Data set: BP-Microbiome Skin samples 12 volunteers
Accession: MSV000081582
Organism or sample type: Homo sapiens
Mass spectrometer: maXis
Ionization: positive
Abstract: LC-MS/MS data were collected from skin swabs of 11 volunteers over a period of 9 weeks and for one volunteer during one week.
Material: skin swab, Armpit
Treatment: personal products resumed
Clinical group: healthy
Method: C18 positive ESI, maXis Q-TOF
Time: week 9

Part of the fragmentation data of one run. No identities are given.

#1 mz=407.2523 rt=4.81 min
peaks = {139.048: 32, 148.130: 35, 239.188: 33, 248.081: 33, 267.168: 26, 349.015: 39, 389.260: 29, 393.270: 30, 405.243: 31, 407.252: 100}

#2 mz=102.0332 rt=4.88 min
peaks = {77.767: 20, 88.138: 8, 90.522: 24, 97.028: 41, 99.530: 100}

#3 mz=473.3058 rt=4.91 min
peaks = {132.983: 15, 172.108: 16, 185.156: 19, 203.185: 18, 227.123: 14, 238.126: 17, 366.204: 17, 439.262: 16, 439.341: 14, 473.301: 100}

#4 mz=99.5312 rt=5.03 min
peaks = {79.020: 100, 88.022: 75, 96.051: 15}

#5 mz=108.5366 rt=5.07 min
peaks = {90.948: 64, 97.514: 37, 98.498: 48, 98.513: 100, 99.408: 8}

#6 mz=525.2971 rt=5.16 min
peaks = {117.055: 50, 123.079: 42, 145.061: 44, 169.124: 45, 210.140: 43, 227.135: 47, 262.174: 48, 316.964: 45, 476.678: 46, 525.298: 100}

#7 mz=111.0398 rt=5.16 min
peaks = {88.023: 98, 88.114: 15, 91.024: 55, 93.042: 47, 96.012: 100, 97.031: 52, 99.010: 60, 100.033: 34, 106.011: 14, 109.016: 42}

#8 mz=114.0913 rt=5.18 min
peaks = {114.092: 100, 114.192: 6, 114.273: 11, 114.513: 5}

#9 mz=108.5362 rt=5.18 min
peaks = {75.016: 3, 87.007: 29, 90.214: 3, 97.516: 34, 98.015: 35, 98.512: 100, 98.585: 11, 99.531: 43, 101.796: 23}

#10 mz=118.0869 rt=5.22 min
peaks = {117.945: 15, 118.088: 100, 118.126: 5}

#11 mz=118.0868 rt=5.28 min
peaks = {118.033: 16, 118.050: 13, 118.087: 100, 118.120: 11}

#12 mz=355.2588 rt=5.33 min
peaks = {85.030: 68, 159.110: 84, 195.175: 64, 228.128: 62, 241.027: 63, 267.216: 79, 299.223: 72, 311.264: 83, 332.235: 95, 339.217: 100}

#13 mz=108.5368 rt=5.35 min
peaks = {89.507: 23, 96.007: 48, 97.515: 43, 98.512: 100, 98.545: 12, 98.565: 6, 98.818: 23, 99.134: 10, 105.080: 22}

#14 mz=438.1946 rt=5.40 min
peaks = {85.065: 83, 165.110: 65, 233.100: 92, 279.126: 100, 280.156: 65, 308.126: 69, 329.682: 67, 379.919: 80, 386.273: 75, 397.250: 73}

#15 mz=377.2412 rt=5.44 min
peaks = {131.085: 82, 144.072: 80, 151.052: 78, 169.055: 80, 175.160: 100, 195.114: 89, 284.140: 85, 355.027: 74, 358.764: 82, 362.225: 89}

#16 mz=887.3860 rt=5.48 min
peaks = {155.068: 12, 174.085: 11, 217.084: 11, 297.088: 10, 420.889: 12, 534.187: 10, 575.116: 12, 624.284: 10, 670.569: 10, 887.390: 100}

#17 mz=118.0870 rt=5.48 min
peaks = {102.057: 15, 118.087: 100}

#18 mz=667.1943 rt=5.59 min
peaks = {232.921: 22, 265.257: 38, 329.249: 25, 353.079: 100, 353.172: 26, 354.086: 25, 354.148: 29, 385.043: 31, 635.269: 23, 638.033: 26}

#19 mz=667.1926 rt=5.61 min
peaks = {105.031: 45, 284.186: 42, 311.137: 43, 316.129: 47, 351.215: 42, 353.077: 100, 354.085: 41, 373.207: 39, 441.248: 43, 457.122: 41}

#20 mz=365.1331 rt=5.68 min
peaks = {105.035: 30, 199.099: 21, 257.250: 18, 263.063: 25, 319.155: 13, 320.093: 25, 347.283: 15, 349.189: 25, 363.205: 21, 365.137: 100}

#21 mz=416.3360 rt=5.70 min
peaks = {85.030: 40, 299.147: 46, 350.945: 47, 355.256: 44, 366.962: 47, 388.703: 43, 389.456: 60, 396.213: 34, 398.265: 34, 416.339: 100}

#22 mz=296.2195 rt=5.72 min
peaks = {90.981: 32, 141.048: 5, 157.088: 53, 167.070: 100, 169.125: 34, 175.133: 36, 223.136: 31, 255.878: 27, 277.210: 57, 279.236: 24}

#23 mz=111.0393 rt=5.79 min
peaks = {90.523: 25, 91.109: 3, 91.522: 28, 97.030: 36, 98.513: 29, 99.014: 41, 99.533: 100, 108.519: 64, 108.539: 33}

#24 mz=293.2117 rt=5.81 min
peaks = {88.041: 83, 95.084: 82, 97.100: 68, 135.113: 91, 147.079: 100, 160.056: 71, 169.091: 100, 170.111: 83, 274.189: 74, 275.211: 47}

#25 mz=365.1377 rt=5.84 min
peaks = {128.961: 78, 147.077: 64, 253.027: 91, 254.142: 100, 279.046: 72, 311.176: 71, 317.379: 65, 320.884: 78, 342.914: 77, 363.266: 90}

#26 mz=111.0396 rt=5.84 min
peaks = {88.037: 99, 97.030: 100, 98.865: 43, 99.014: 96}

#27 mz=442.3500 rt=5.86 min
peaks = {149.094: 15, 162.115: 14, 253.075: 14, 300.869: 15, 312.812: 14, 315.003: 16, 342.178: 14, 352.097: 16, 425.319: 14, 442.350: 100}

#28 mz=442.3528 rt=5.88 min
peaks = {85.030: 15, 103.042: 9, 115.113: 7, 144.098: 15, 161.094: 7, 175.139: 7, 259.279: 7, 271.176: 6, 300.917: 7, 442.351: 100}

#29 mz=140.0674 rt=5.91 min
peaks = {84.961: 42, 102.967: 33, 106.038: 52, 140.070: 100}

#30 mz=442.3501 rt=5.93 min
peaks = {145.051: 46, 157.048: 31, 181.159: 39, 251.115: 35, 303.180: 33, 318.169: 34, 356.816: 31, 365.209: 33, 440.158: 35, 442.355: 100}

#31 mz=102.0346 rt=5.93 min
peaks = {81.519: 61, 88.023: 100, 89.630: 41, 99.533: 21}

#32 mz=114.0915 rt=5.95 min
peaks = {107.902: 3, 114.092: 100}

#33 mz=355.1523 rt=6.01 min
peaks = {90.980: 46, 142.943: 57, 162.102: 36, 199.066: 47, 242.214: 42, 249.187: 43, 263.236: 45, 331.221: 47, 337.246: 44, 355.153: 100}

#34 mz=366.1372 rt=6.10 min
peaks = {140.951: 65, 175.075: 64, 224.149: 85, 227.189: 67, 228.961: 68, 259.125: 67, 305.059: 96, 306.202: 79, 315.070: 68, 336.160: 100}

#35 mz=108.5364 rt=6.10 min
peaks = {89.506: 54, 89.939: 38, 98.011: 44, 98.514: 100, 98.634: 9, 98.692: 10, 98.984: 17, 99.507: 14}

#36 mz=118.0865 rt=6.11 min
peaks = {118.086: 100, 118.109: 8}

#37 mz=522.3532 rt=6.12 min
peaks = {91.058: 30, 156.107: 26, 175.136: 35, 184.074: 100, 199.015: 37, 445.265: 27, 507.252: 34, 507.521: 28, 520.315: 28, 522.349: 62}

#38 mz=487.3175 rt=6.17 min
peaks = {162.021: 99, 173.116: 79, 179.184: 84, 317.679: 84, 350.899: 84, 367.026: 78, 371.163: 81, 451.486: 100, 453.334: 81, 470.303: 86}

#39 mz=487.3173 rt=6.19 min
peaks = {144.012: 63, 147.115: 56, 162.024: 57, 197.121: 52, 250.161: 48, 299.206: 47, 341.248: 56, 393.172: 44, 408.900: 44, 487.317: 100}

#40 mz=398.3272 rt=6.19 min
peaks = {90.061: 86, 173.153: 73, 176.113: 89, 255.268: 96, 271.136: 70, 291.027: 100, 333.192: 75, 339.262: 77, 341.234: 83, 380.260: 100}

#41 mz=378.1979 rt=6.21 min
peaks = {109.103: 40, 140.070: 32, 161.006: 32, 272.254: 31, 296.790: 48, 297.242: 100, 299.244: 30, 311.236: 37, 355.218: 45, 376.278: 48}

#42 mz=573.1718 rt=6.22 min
peaks = {143.102: 42, 150.094: 40, 415.247: 40, 439.129: 38, 447.782: 45, 459.258: 47, 485.056: 37, 547.375: 44, 570.340: 41, 573.173: 100}

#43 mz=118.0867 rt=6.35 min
peaks = {80.533: 1, 101.224: 15, 118.088: 100}

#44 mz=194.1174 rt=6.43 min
peaks = {95.086: 48, 100.980: 5, 109.099: 30, 132.855: 29, 133.930: 38, 134.983: 54, 167.065: 37, 177.004: 55, 194.117: 100}

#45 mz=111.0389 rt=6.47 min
peaks = {96.012: 100, 99.016: 89, 103.952: 89}

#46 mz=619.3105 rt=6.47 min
peaks = {125.101: 13, 216.010: 13, 283.025: 16, 311.092: 12, 363.145: 15, 404.762: 13, 499.366: 16, 500.364: 13, 508.843: 12, 619.310: 100}

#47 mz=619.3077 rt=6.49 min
peaks = {113.055: 19, 140.067: 21, 195.064: 18, 226.965: 22, 351.239: 22, 474.095: 21, 500.376: 18, 539.414: 48, 540.347: 18, 619.312: 100}

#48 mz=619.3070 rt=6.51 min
peaks = {205.125: 26, 248.921: 25, 317.711: 29, 383.154: 26, 432.249: 25, 447.929: 24, 480.832: 25, 499.362: 30, 564.322: 28, 619.311: 100}

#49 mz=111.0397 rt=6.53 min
peaks = {87.505: 50, 90.528: 63, 98.021: 52, 98.512: 100, 99.410: 36, 99.536: 49, 102.033: 47, 107.523: 82, 108.535: 56, 109.516: 65}

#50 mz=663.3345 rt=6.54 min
peaks = {159.110: 17, 177.133: 22, 267.967: 20, 317.297: 16, 367.137: 16, 543.424: 21, 544.426: 21, 551.317: 16, 661.392: 17, 663.338: 100}

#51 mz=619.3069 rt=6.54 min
peaks = {140.077: 40, 317.169: 39, 356.231: 51, 362.853: 37, 365.159: 41, 406.287: 43, 448.236: 43, 602.118: 37, 603.392: 34, 619.307: 100}

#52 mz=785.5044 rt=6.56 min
peaks = {158.959: 43, 177.125: 41, 263.076: 39, 441.912: 41, 446.071: 42, 601.104: 39, 688.508: 49, 689.513: 100, 689.543: 56, 744.883: 41}

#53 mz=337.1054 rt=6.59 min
peaks = {95.083: 36, 140.166: 28, 151.098: 30, 185.127: 27, 250.013: 24, 253.027: 30, 318.034: 24, 318.935: 27, 319.159: 26, 337.104: 100}

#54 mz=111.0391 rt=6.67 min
peaks = {98.508: 33, 99.014: 30, 99.529: 100, 108.276: 6, 108.516: 67, 108.539: 29}

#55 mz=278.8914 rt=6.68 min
peaks = {82.027: 32, 135.112: 34, 149.023: 100, 179.205: 34, 205.096: 53, 218.104: 43, 219.130: 33, 220.929: 34, 233.224: 43, 238.058: 27}

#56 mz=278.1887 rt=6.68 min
peaks = {117.074: 34, 149.020: 76, 173.051: 31, 191.078: 29, 205.086: 69, 221.115: 28, 223.141: 50, 234.142: 32, 240.996: 45, 278.190: 100}

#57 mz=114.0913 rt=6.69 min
peaks = {110.712: 2, 114.093: 100}

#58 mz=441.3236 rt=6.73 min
peaks = {133.080: 57, 140.065: 50, 147.113: 55, 219.057: 60, 220.941: 54, 221.130: 64, 298.165: 63, 316.190: 52, 340.205: 56, 433.321: 100}

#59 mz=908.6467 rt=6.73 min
peaks = {289.175: 41, 296.999: 29, 375.118: 35, 494.237: 31, 501.316: 30, 591.053: 34, 681.106: 32, 815.777: 39, 868.439: 40, 908.645: 100}

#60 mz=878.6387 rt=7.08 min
peaks = {133.082: 38, 134.088: 38, 177.106: 34, 183.206: 37, 227.234: 36, 249.131: 35, 339.199: 36, 414.017: 41, 470.276: 35, 878.645: 100}

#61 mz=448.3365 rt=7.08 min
peaks = {89.061: 41, 227.127: 20, 243.149: 26, 299.254: 19, 304.698: 24, 311.678: 19, 369.297: 100, 440.327: 38, 442.301: 19, 448.333: 19}

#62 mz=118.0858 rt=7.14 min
peaks = {82.820: 2, 118.089: 100}

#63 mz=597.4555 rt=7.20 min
peaks = {89.063: 59, 117.089: 55, 133.083: 52, 140.067: 58, 177.116: 49, 217.151: 47, 227.243: 49, 283.182: 45, 315.285: 45, 597.449: 100}

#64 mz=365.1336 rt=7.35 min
peaks = {90.980: 31, 99.117: 43, 116.074: 71, 231.897: 24, 273.081: 44, 299.197: 48, 318.789: 5, 329.840: 32, 363.236: 20, 365.134: 100}

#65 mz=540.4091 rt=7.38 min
peaks = {93.069: 41, 133.087: 59, 140.070: 49, 201.169: 48, 254.145: 43, 327.204: 47, 389.852: 49, 473.282: 41, 499.379: 40, 540.401: 100}

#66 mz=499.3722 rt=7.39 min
peaks = {95.087: 58, 133.082: 84, 134.088: 57, 177.109: 64, 298.172: 79, 352.261: 60, 393.243: 67, 393.799: 71, 491.858: 74, 497.365: 100}

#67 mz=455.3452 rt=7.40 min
peaks = {89.057: 45, 133.085: 73, 166.090: 55, 177.109: 60, 254.157: 41, 296.180: 43, 340.713: 57, 348.725: 46, 446.827: 100, 448.338: 43}

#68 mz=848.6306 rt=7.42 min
peaks = {91.064: 24, 127.146: 21, 133.087: 35, 177.118: 27, 197.232: 31, 233.152: 18, 266.174: 19, 807.992: 32, 831.603: 19, 848.631: 100}

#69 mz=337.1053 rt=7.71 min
peaks = {89.061: 39, 121.065: 47, 196.862: 23, 253.087: 32, 270.888: 37, 271.019: 37, 296.218: 23, 304.226: 49, 335.238: 30, 337.103: 100}

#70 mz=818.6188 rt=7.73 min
peaks = {89.061: 36, 97.102: 29, 133.087: 48, 177.111: 39, 313.220: 23, 353.231: 23, 587.973: 24, 783.523: 26, 815.559: 26, 818.618: 100}

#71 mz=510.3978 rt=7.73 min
peaks = {177.116: 41, 191.144: 49, 194.146: 45, 200.955: 42, 221.141: 58, 247.089: 41, 387.184: 52, 465.372: 88, 493.398: 55, 510.401: 100}

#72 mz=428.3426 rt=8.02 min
peaks = {88.978: 48, 93.071: 55, 185.896: 45, 189.162: 36, 226.955: 81, 232.130: 53, 323.274: 39, 341.998: 44, 359.306: 42, 428.342: 100}

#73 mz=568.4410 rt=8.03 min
peaks = {90.975: 38, 114.137: 41, 177.115: 73, 287.198: 35, 329.223: 41, 358.346: 49, 386.961: 36, 518.929: 37, 534.417: 60, 568.442: 100}

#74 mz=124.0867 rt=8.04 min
peaks = {80.969: 43, 124.089: 100}

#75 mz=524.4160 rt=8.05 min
peaks = {133.086: 92, 179.118: 46, 215.176: 45, 284.170: 43, 285.274: 41, 357.342: 46, 381.336: 52, 458.935: 51, 479.404: 59, 507.428: 100}

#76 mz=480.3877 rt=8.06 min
peaks = {100.051: 53, 133.087: 100, 151.096: 50, 176.977: 51, 177.112: 49, 178.116: 53, 435.367: 92, 446.378: 51, 463.421: 50, 480.382: 72}

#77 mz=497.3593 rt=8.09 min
peaks = {173.147: 81, 217.139: 84, 227.954: 78, 256.817: 78, 283.232: 100, 329.122: 86, 353.276: 86, 449.411: 87, 459.382: 75, 479.410: 81}

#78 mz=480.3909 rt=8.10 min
peaks = {133.103: 56, 186.123: 46, 211.144: 38, 228.895: 74, 239.158: 81, 377.316: 40, 435.368: 73, 445.333: 41, 463.407: 62, 480.389: 100}

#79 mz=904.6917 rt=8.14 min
peaks = {115.111: 44, 173.155: 27, 173.174: 33, 231.177: 26, 307.257: 27, 389.283: 28, 570.639: 27, 699.801: 26, 766.319: 35, 904.694: 100}

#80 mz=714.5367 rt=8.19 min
peaks = {133.087: 18, 161.079: 22, 231.062: 22, 256.311: 19, 265.163: 22, 347.286: 19, 578.477: 19, 618.531: 19, 673.170: 21, 714.532: 100}

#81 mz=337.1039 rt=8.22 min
peaks = {93.071: 38, 118.968: 21, 142.955: 31, 192.800: 4, 245.230: 36, 260.904: 31, 295.907: 35, 319.279: 61, 335.122: 25, 337.105: 100}

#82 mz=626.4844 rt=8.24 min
peaks = {89.059: 38, 133.088: 65, 155.175: 34, 163.910: 38, 178.116: 35, 223.894: 44, 254.256: 40, 362.925: 34, 612.568: 40, 626.481: 100}

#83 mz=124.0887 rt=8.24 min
peaks = {82.026: 48, 124.086: 100}

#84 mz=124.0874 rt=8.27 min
peaks = {87.707: 7, 124.087: 100}

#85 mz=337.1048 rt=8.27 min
peaks = {109.103: 46, 120.989: 44, 125.028: 13, 169.205: 52, 198.861: 19, 242.852: 26, 263.015: 33, 267.158: 36, 320.303: 29, 337.100: 100}

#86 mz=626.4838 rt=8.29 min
peaks = {133.083: 54, 177.112: 64, 184.896: 54, 226.953: 39, 294.841: 46, 330.957: 41, 375.784: 39, 494.426: 40, 541.646: 47, 626.487: 100}

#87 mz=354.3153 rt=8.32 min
peaks = {127.092: 100, 130.047: 79, 167.863: 69, 171.113: 87, 291.889: 82, 313.290: 69, 330.837: 74, 331.337: 90, 337.228: 74, 352.317: 71}

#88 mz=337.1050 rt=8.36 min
peaks = {185.138: 27, 195.220: 33, 200.890: 27, 288.850: 28, 292.249: 32, 318.165: 29, 319.272: 28, 335.081: 24, 335.187: 42, 337.105: 100}

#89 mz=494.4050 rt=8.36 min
peaks = {89.059: 38, 158.962: 36, 177.118: 81, 184.889: 34, 192.998: 46, 214.158: 38, 247.167: 36, 449.380: 64, 475.399: 48, 494.408: 100}

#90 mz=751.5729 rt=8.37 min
peaks = {115.117: 73, 140.067: 66, 158.962: 90, 173.154: 74, 298.735: 65, 353.294: 88, 608.496: 86, 645.016: 66, 744.134: 100, 748.533: 64}

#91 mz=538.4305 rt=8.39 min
peaks = {133.087: 52, 135.066: 55, 184.892: 78, 219.116: 52, 252.794: 50, 276.155: 46, 377.324: 55, 512.721: 50, 523.472: 48, 538.428: 100}

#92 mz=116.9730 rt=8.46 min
peaks = {115.785: 100, 116.971: 76}

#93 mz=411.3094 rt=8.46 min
peaks = {117.059: 50, 132.064: 44, 172.111: 100, 174.120: 63, 213.183: 50, 233.091: 69, 346.894: 61, 362.786: 61, 366.137: 44, 393.208: 44}

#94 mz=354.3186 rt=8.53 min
peaks = {87.048: 79, 90.975: 89, 117.070: 100, 177.125: 84, 184.895: 100, 270.917: 84, 295.097: 84, 296.099: 87, 297.911: 86, 331.302: 94}

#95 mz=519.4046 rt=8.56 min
peaks = {115.111: 100, 116.115: 36, 117.092: 34, 173.153: 92, 174.157: 31, 214.155: 47, 231.195: 27, 243.178: 30, 272.192: 30, 513.375: 28}

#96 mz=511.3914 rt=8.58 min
peaks = {115.114: 77, 133.085: 63, 173.151: 100, 175.136: 54, 179.067: 51, 184.889: 63, 204.152: 67, 214.156: 61, 238.915: 52, 367.267: 50}

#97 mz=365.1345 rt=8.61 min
peaks = {80.947: 24, 81.090: 21, 158.952: 20, 184.892: 21, 186.982: 19, 216.903: 25, 225.061: 16, 275.838: 20, 296.862: 21, 365.138: 100}

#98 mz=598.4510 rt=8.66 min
peaks = {88.985: 96, 147.120: 69, 167.104: 100, 200.952: 84, 265.173: 85, 304.261: 73, 311.260: 82, 398.388: 70, 415.851: 84, 550.738: 70}

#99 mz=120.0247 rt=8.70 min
peaks = {99.515: 100, 106.017: 51, 109.274: 20, 111.020: 54}

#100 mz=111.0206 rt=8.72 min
peaks = {98.962: 49, 100.013: 58, 107.012: 69, 109.016: 54, 111.024: 100}
